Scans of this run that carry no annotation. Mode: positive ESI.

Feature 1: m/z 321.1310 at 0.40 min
mz,intensity
321.1290,100
138.9372,20
220.9424,9
140.9364,9
238.9132,6
222.9398,4
136.9436,4
112.8954,4
222.9823,2
246.7831,2
222.8966,1
114.8945,1
238.9835,1
236.9110,1
186.8290,1
276.9095,1
223.0173,1
124.9191,1
238.8783,1
261.0817,1
239.0161,1
239.0628,1
96.9271,1
222.9534,1

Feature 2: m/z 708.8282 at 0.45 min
mz,intensity
610.8486,100
708.8267,95
512.8738,77
332.8948,58
316.9206,44
234.9164,41
414.8988,38
453.1688,18
136.9400,16
218.9455,14
528.8538,13
430.8710,8
425.1371,8
648.9981,4
648.8636,3
648.7291,3
608.8976,3
626.8037,2
550.8015,2
176.8783,2
648.8157,2
626.8297,2
550.8250,2
536.9561,2
438.8574,2
429.1397,2
512.7917,1
236.9159,1

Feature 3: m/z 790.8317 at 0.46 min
mz,intensity
605.5483,100
790.8369,31
594.8821,17
512.8806,15
316.9193,15
610.8484,13
496.8973,9
332.8963,9
234.9165,7
414.8937,5
218.9444,4
425.1331,4
398.9293,3
692.8657,3
430.8768,3
605.5977,2
136.9384,2
534.8433,2
532.8350,2
692.8372,2
730.7837,2
692.8865,2
730.7524,2
300.9458,2
452.8476,2
730.9710,2
414.9108,2
176.8730,2

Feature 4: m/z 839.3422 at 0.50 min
mz,intensity
453.1672,100
425.1362,60
839.3416,14

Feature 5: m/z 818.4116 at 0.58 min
mz,intensity
415.2122,100
432.2389,59
818.4138,35
387.1810,29
404.2072,21
119.0854,9
281.1368,7
135.0805,2
267.1227,2
295.1179,2
105.0704,1
397.2001,1

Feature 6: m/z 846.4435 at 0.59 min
mz,intensity
415.2107,100
432.2373,57
846.4419,22
119.0853,14
281.1384,13
135.0799,5
397.2019,5
295.1182,4
413.8940,2
430.8659,1
147.0650,1

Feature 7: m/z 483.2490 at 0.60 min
mz,intensity
483.2489,100
69.0459,17
119.0869,9
425.1289,8
415.2101,8
423.0832,7
423.2310,5
415.2328,5
466.1740,3
425.1595,3
415.1946,3
466.2019,2
409.1473,1
349.1450,1
283.1675,1
284.1897,1
133.0590,1
97.0746,1
129.0552,1
481.7010,1
184.1758,1
409.1216,1
147.0620,1

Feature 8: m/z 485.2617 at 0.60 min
mz,intensity
485.2646,100
71.0615,31
425.1362,7
283.1721,4
468.3621,2
453.1667,2
284.1775,2
124.9902,2
245.0446,2
365.0752,1
185.0150,1
483.7050,1
177.1100,1
219.0311,1
468.3771,1
467.3768,1
440.1927,1
119.0876,1
468.1674,1
468.3119,1
133.0969,1
467.3143,1

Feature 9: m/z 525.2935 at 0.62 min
mz,intensity
111.0917,100
525.2979,75
415.2015,3
443.2108,1

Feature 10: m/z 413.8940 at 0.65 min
mz,intensity
133.0686,100
119.0833,63
263.1156,35
261.1139,35
134.0717,25
120.0894,24
263.1304,23
85.0290,13
151.0784,9

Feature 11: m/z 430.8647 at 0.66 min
mz,intensity
297.1351,100
133.0639,82
279.1185,25
415.2159,20
413.1884,15
119.0849,9
414.1998,9
414.2211,6
135.0784,6
396.1926,5
147.0639,4
151.0719,4
415.1928,4
105.0722,4
129.0583,3
69.0331,2
396.1687,2
187.1051,2
297.1647,2
185.0902,1
281.1400,1
263.1236,1

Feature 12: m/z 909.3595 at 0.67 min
mz,intensity
495.1525,100
909.3536,87
437.1917,85
453.1678,5
873.3792,5
889.3287,2
495.3317,2
495.0887,2
475.1649,1
873.3411,1

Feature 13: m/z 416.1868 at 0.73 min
mz,intensity
119.0853,100
120.0885,73
135.0803,19
136.0834,12
282.1422,7
281.1386,4
398.2059,4
133.0642,4
107.0856,4
296.1216,3
91.0546,3
117.0697,3
134.0681,2
108.0886,2
129.0543,2
147.0649,2
295.1172,2
69.0347,1
118.0731,1
115.0541,1
92.0579,1

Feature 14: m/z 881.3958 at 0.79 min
mz,intensity
467.1838,100
881.3865,37
453.1685,21
437.1964,2

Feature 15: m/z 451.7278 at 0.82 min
mz,intensity
395.0944,100
331.1338,95
175.0124,55
395.1144,47
377.0989,46
435.1761,44
396.1000,31
387.1851,31
376.9008,30
339.0449,29
332.1305,29
313.1197,28
135.0765,18
433.1601,11
83.0520,10

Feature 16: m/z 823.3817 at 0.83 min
mz,intensity
437.1928,100
823.3813,62
409.1721,23
455.1676,2
453.1660,2
438.1949,1
454.1698,1
439.1978,1
407.1785,1

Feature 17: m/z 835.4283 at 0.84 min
mz,intensity
421.2185,100
835.4240,72
437.1938,18
420.2028,4
287.1447,3
419.1796,2

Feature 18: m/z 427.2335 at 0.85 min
mz,intensity
427.2350,100
59.0620,24
410.3189,4
119.0842,2
367.1825,1
89.0590,1

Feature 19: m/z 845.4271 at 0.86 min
mz,intensity
415.2114,100
660.5972,88
845.4313,86
416.2121,54
413.1938,54
414.1961,52
433.2383,33
432.2352,32
430.2290,31
431.2271,28
453.1663,18
280.1180,11
279.1306,10
281.1319,9
659.5764,9
396.1770,7
263.1210,7
431.2676,7
395.1873,7
264.1330,6
119.0837,6
455.1739,5
461.2783,5
460.2822,5
437.1884,5
279.1049,4
785.1590,4
438.2081,4

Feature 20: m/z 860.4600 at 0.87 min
mz,intensity
429.2282,100
446.2542,57
415.2101,32
675.6219,14
675.6493,11
119.0860,9
432.2443,6
133.1010,5
281.1354,4
687.6288,3
454.1704,3
455.1774,3
675.5841,3
411.2133,3
437.1920,3
432.2244,2
295.1468,2
456.1755,2
445.1346,2
726.3192,2
454.1896,2
446.3387,2
149.0941,2
429.2848,2
135.0787,2
445.2627,1
453.1711,1
687.6614,1

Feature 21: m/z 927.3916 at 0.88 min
mz,intensity
513.1793,100
927.3843,91
867.3608,68
453.1591,19
531.1643,2
457.1672,1
891.3470,1
379.1104,1
529.2112,1

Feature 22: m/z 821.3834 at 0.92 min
mz,intensity
437.1938,100
407.1827,68
821.3831,65
453.1690,8
479.2424,2

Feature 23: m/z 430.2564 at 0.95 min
mz,intensity
430.2559,100
251.1279,70
133.0646,67
413.1977,26
88.1132,23
279.1229,14
385.2015,11
119.0863,6
115.0742,4
263.1298,4
395.1860,4
133.0981,2
120.0910,2
135.0787,2
105.0693,2
134.1054,2
413.2326,2
233.1132,1
310.1368,1
151.0731,1
261.1101,1
59.0615,1
395.2809,1
367.1850,1
199.1066,1
413.2971,1
412.2303,1
395.2058,1

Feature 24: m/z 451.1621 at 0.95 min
mz,intensity
451.1629,100
395.1021,21
331.1333,16
434.1849,15
377.0945,9
433.1556,7
119.0849,5
175.0156,3
387.1893,3
275.0646,3
120.0896,3
165.0311,2
387.2068,2
147.0206,2
231.0768,2
227.0522,2
339.0397,2
369.1910,2
313.1217,1
406.1647,1
350.1107,1
117.0078,1
317.1385,1
321.0322,1
136.0816,1
135.0185,1
350.0952,1
391.1540,1

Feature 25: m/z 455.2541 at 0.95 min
mz,intensity
455.2554,100
59.0630,26
337.2050,1
453.7166,1
283.2906,1

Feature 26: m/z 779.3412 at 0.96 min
mz,intensity
437.1945,100
365.1376,71
779.3453,53
381.1207,2
407.1994,2

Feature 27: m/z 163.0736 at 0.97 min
mz,intensity
163.0751,100
105.0336,97
77.0404,51
51.0246,6
145.0671,3
79.0532,3
50.0200,3
107.0491,1

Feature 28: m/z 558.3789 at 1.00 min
mz,intensity
558.3776,100
102.1274,18
541.4006,11
510.2987,2
498.2183,2
101.1087,1
415.2135,1
541.2282,1
438.1892,1
133.0882,1
89.0630,1
88.1105,1
59.0625,1
541.2846,1
523.4417,1
386.2746,1
523.3022,1
60.0819,1
407.2148,1
119.0877,1

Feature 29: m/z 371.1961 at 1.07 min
mz,intensity
371.1984,100
59.0628,86
268.2639,13
185.1322,7
157.1015,4
315.1358,3
175.0148,3
221.1509,2
203.1417,2
159.1184,2
129.0544,2
119.0869,2
268.9814,2
145.1021,2
173.1309,2
133.0644,2
353.2067,1
259.1888,1
354.1816,1
354.2769,1
85.0290,1
279.1064,1
111.0431,1

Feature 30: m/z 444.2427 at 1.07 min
mz,intensity
427.2119,100
119.0851,46
385.2359,30
399.2095,21
399.2479,19
265.1360,10
427.3078,9
264.1320,7
293.1401,6
135.0799,6
133.0632,5
395.1900,5
427.3809,4
88.1133,4
102.1261,4
59.0643,3
132.1347,3
185.1197,3
343.1277,3
147.1186,3
315.1831,2
279.1274,2
307.1129,2
264.2719,2
120.0857,2
409.3048,2
395.2775,2
199.0702,2

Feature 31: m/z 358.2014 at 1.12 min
mz,intensity
358.2024,100
341.0963,64
256.9638,28
313.1470,23
341.2068,11
149.0223,11
309.2101,10
173.1310,8
281.2115,7
205.0883,7
91.0565,6
341.2774,5
323.2748,5
229.0447,4
341.2670,4
119.0840,4
147.1162,4
59.0615,4
121.0701,4
265.0552,3
165.0730,3
88.1128,3
221.1169,3
191.1505,3
281.2548,3
323.2862,3
279.2241,2
193.1298,2

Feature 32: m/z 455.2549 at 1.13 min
mz,intensity
455.2537,100
59.0623,32
314.2582,1
395.1700,1
119.0825,1
314.2441,1
314.2261,1

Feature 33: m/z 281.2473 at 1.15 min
mz,intensity
151.0273,100
150.0261,78
149.0228,67
281.2478,30
207.0926,20
205.0884,8
206.0885,8
245.2283,8
135.0791,7
263.2431,6
121.0263,5
161.0399,5
107.0829,4
109.0993,4
133.0661,4
225.0978,4
81.0700,4
123.0358,4
67.0544,4
57.0709,4
123.1134,3
100.9686,3
95.0870,3
83.0863,3
55.0570,2
58.0746,2
135.1172,2
135.0921,2

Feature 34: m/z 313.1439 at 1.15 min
mz,intensity
149.0218,100
91.0548,86
313.1422,51
205.0855,34
295.2667,4
239.0728,3
121.0281,2
65.0401,2
98.9815,2
295.2575,2
296.2502,1
165.1287,1
164.9628,1
281.2232,1
91.0882,1

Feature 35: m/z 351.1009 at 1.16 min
mz,intensity
351.1027,100
319.2253,29
319.2400,9
201.1308,8
133.0630,7
119.0862,5
332.8555,3
201.1114,3
187.0085,3
59.0616,1

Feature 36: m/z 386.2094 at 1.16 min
mz,intensity
369.2037,100
313.1200,60
219.1378,51
119.0844,32
173.1312,29
201.1283,23
215.1413,21
159.0798,21
85.0295,16
183.1157,11
157.0995,10
88.1145,9
177.0860,9
133.0993,8
159.1140,8
333.2722,8
135.0814,8
351.2885,7
134.0677,7
327.0780,7
133.0654,5
57.0741,5
351.2014,5
59.0623,5
145.0978,5
131.0863,4
369.1169,4
369.3772,4

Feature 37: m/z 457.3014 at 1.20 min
mz,intensity
457.2958,100
59.0620,14
161.1317,12
399.2475,7
133.0984,4
135.0801,4
156.1375,4
337.1920,3
119.0840,2
337.2094,2
88.1153,2
440.2464,2
397.1847,2
440.2101,1
177.1264,1
133.0638,1
397.2250,1
159.1158,1
157.1407,1
398.2120,1
281.1306,1
157.1023,1
107.0855,1
102.1279,1
99.1068,1
216.9564,1
129.0572,1
337.2226,1

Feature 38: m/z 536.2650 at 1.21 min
mz,intensity
519.2314,100
536.2629,55
393.0855,35
279.1232,11
105.0704,10
449.1580,10
449.1378,8
399.1775,8
133.0649,7
337.0246,6
129.0513,4
517.5970,3
399.1993,3
433.1148,2
415.0450,2
519.1960,2
477.1833,2
476.1203,2
470.3296,2
434.1229,2
418.1009,2
413.1490,2
413.1646,2
207.0313,2
474.8077,1
434.1053,1

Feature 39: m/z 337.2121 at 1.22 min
mz,intensity
59.0628,100
337.2136,68
279.0951,10
133.0641,7
216.9511,7
159.1204,6
187.1095,5
277.2175,3
58.8940,2
201.0458,2
105.0666,2
319.2736,2
245.1157,1
207.0801,1
320.2885,1
59.0917,1
256.9699,1
137.1376,1

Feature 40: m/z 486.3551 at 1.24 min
mz,intensity
486.3548,100
88.1132,38
441.2335,11
399.2483,6
119.0847,4
469.2540,4
469.2793,3
173.1292,3
469.3483,2
427.2303,2
88.0762,2
71.0627,1
484.7980,1
451.2434,1
420.1813,1
335.1891,1
299.1924,1
133.0622,1
469.4102,1
59.0605,1
427.2184,1
171.1140,1

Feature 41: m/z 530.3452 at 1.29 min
mz,intensity
389.2697,100
88.1131,98
415.2119,11
59.0626,9
470.1644,7
132.1382,6
119.0874,5
203.1818,4
469.2389,4
171.1132,4
192.0023,4
339.2889,3
269.2349,3
389.3179,3
133.0660,3
147.1180,3

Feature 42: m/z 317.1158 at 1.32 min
mz,intensity
317.1152,100
256.9612,16
300.2557,6
282.2578,4
299.2065,3
281.2432,2
88.1118,2
246.2389,2
264.2477,2
98.9772,1
299.2534,1
127.0737,1
236.2452,1
282.2440,1
257.2438,1
254.2598,1
201.1583,1
196.9455,1
196.9566,1
175.1443,1
258.2510,1
111.0790,1
222.2285,1
81.0695,1

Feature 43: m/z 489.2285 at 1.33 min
mz,intensity
489.2261,100
59.0621,21
472.2720,19
249.1118,12
416.2126,12
250.1169,8
119.0843,7
133.0641,7
310.1749,5
120.0862,4
134.0664,4
431.1714,4
426.2260,3
309.1683,3
135.0762,2
141.0871,2
281.1463,2
415.2130,2
231.1037,2
292.1558,1
375.1032,1
135.0838,1
232.0998,1
178.1284,1
471.2586,1
413.2100,1
234.1262,1
136.0832,1

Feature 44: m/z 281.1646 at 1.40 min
mz,intensity
151.0279,100
150.0256,86
149.0227,56
281.1649,30
207.0942,18
206.0868,6
122.0313,6
205.0846,5
263.2301,4
121.0287,4
123.0353,3
135.0855,2
98.9773,2
67.0555,2
121.0961,2
198.1201,2
57.0712,2
93.0353,2
127.0908,2
160.9891,1
159.0360,1
100.9778,1
65.0411,1
133.0643,1
248.9906,1
239.1485,1

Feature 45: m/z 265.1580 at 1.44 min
mz,intensity
265.1593,100
149.0232,56
159.0788,42
131.0869,25
116.0621,8
205.0809,7
115.0511,7
129.0669,6
133.0641,5
91.0547,4
247.1526,4
121.0257,3
145.0139,2
135.1186,2
204.9449,2
65.0415,2
105.0710,2
144.0555,2
128.0649,2
145.0524,1
145.0064,1
248.1679,1
59.0595,1
102.9716,1
205.1995,1
84.9940,1
205.1096,1

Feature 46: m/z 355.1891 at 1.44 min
mz,intensity
273.1810,100
355.1854,97
221.1165,60
159.1171,48
133.0640,23
205.1233,16
338.2726,16
59.0620,15
279.1577,9
119.0840,9
338.2311,8
149.0238,7
151.0731,6
305.2505,6
91.0554,5
141.0894,5
109.1016,5
175.0159,4
165.0691,4
144.0902,4
119.0914,4
199.0714,3
167.0872,3
57.0726,3
107.0854,2
88.1152,2
338.2895,2
323.2609,2

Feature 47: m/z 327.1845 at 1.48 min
mz,intensity
267.1624,100
98.9837,19
250.9981,10
174.9924,10
309.2708,8
285.1733,7
152.0632,6
215.0221,6
295.2267,5
268.1713,5
119.0838,4
168.0533,3
226.1410,3
291.2699,3
153.0729,3
309.2853,3
228.0919,3
251.0201,2
251.0504,2
59.0634,2
233.0259,2
291.1401,2
309.2386,2
56.9716,2
150.0364,1
266.3206,1
184.1098,1
81.0684,1

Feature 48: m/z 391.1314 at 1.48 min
mz,intensity
149.0219,100
167.0318,18
279.1546,9
71.0856,4
189.0228,4
350.1620,4
331.1450,3
57.0740,3
271.1563,3
309.1992,3
261.1417,2
113.1294,2
175.0116,2
374.2588,1
374.3235,1
356.0782,1
170.1141,1
121.0285,1

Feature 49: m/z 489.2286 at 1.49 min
mz,intensity
489.2265,100
59.0625,24
105.0680,8
472.2764,6
416.2089,5
119.0862,4
249.1205,2
472.2894,2
383.1554,2
119.0485,2
431.1673,2
293.1047,2
369.1707,2
392.3418,2
429.1475,2
120.0847,1
429.2289,1
487.6714,1
135.0773,1
453.1470,1
301.1369,1
133.0672,1
249.0974,1
416.2416,1
385.1100,1
383.1451,1
369.1911,1
341.1215,1

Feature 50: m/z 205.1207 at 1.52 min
mz,intensity
149.0232,100
159.1179,12
121.0298,6
128.9542,3
128.0721,3
105.0713,3
145.0073,3
93.0331,3
65.0413,3
145.0552,3
57.0736,3
170.9643,3
115.0510,2
188.0901,2
129.0675,2
84.9934,1
142.0752,1
124.0793,1

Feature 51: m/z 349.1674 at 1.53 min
mz,intensity
349.1677,100
267.1618,70
308.1863,15
296.9266,7
331.9604,6
59.0638,6
314.9127,5
331.2755,4
296.9019,4
98.9827,3
89.0610,3
308.2105,2
254.9055,2
71.0620,2
113.0613,2
332.2421,1
317.2167,1
314.9433,1
314.2649,1
285.1930,1
191.1102,1
151.1497,1

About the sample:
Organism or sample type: Mus musculus
Run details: material: sciatic nerve; treatment: high-fat diet plus streptozotocin; strain: C57BL/6; time: 16 weeks of age
Project: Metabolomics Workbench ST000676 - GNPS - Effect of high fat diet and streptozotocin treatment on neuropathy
